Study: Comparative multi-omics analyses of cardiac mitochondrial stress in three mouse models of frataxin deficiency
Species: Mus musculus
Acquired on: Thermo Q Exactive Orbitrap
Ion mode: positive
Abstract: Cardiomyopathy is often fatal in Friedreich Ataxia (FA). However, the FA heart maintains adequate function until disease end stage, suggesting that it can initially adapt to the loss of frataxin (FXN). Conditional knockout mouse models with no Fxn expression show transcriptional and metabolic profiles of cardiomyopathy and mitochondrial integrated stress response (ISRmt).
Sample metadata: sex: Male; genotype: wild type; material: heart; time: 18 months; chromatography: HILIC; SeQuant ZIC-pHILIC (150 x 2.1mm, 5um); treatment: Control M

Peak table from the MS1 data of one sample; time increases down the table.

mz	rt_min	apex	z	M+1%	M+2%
188.035	6.09	3.4e4	-	-	-
373.322	6.09	3.2e4	-	-	-
308.279	6.09	3.0e4	-	-	-
156.113	6.09	2.7e4	-	-	-
191.164	6.09	2.7e4	-	-	-
446.286	6.11	9.2e4	-	-	-
316.187	6.11	7.6e4	-	-	-
294.228	6.11	5.4e4	-	-	-
137.046	6.14	2.3e5	-	-	-
325.017	6.14	1.1e5	-	-	-
72.081	6.14	8.3e4	-	-	-
199.001	6.14	7.6e4	-	-	-
242.151	6.14	6.8e4	-	-	-
113.035	6.14	5.6e4	-	-	-
190.050	6.14	4.7e4	-	-	-
328.069	6.14	4.3e4	-	-	-
179.054	6.14	3.8e4	-	-	-
771.162	6.14	3.4e4	-	-	-
189.123	6.14	3.3e4	-	-	-
401.004	6.14	3.2e4	-	-	-
229.177	6.16	1.4e5	-	-	-
368.094	6.16	1.3e5	-	-	-
263.136	6.16	9.7e4	-	-	-
387.046	6.16	7.5e4	-	-	-
568.120	6.16	5.4e4	-	-	-
686.200	6.16	5.0e4	-	-	-
386.264	6.16	4.9e4	-	-	-
344.049	6.16	3.9e4	-	-	-
571.136	6.16	3.5e4	-	-	-
229.136	6.18	2.4e5	-	-	-
374.265	6.18	6.4e4	-	-	-
360.027	6.18	4.0e4	-	-	-
318.191	6.20	1.5e5	-	-	-
216.072	6.20	1.2e5	-	-	-
193.002	6.20	7.0e4	-	-	-
215.139	6.20	5.6e4	-	-	-
357.213	6.20	5.5e4	-	-	-
240.066	6.20	5.0e4	-	-	-
109.076	6.20	4.4e4	-	-	-
229.999	6.20	3.9e4	-	-	-
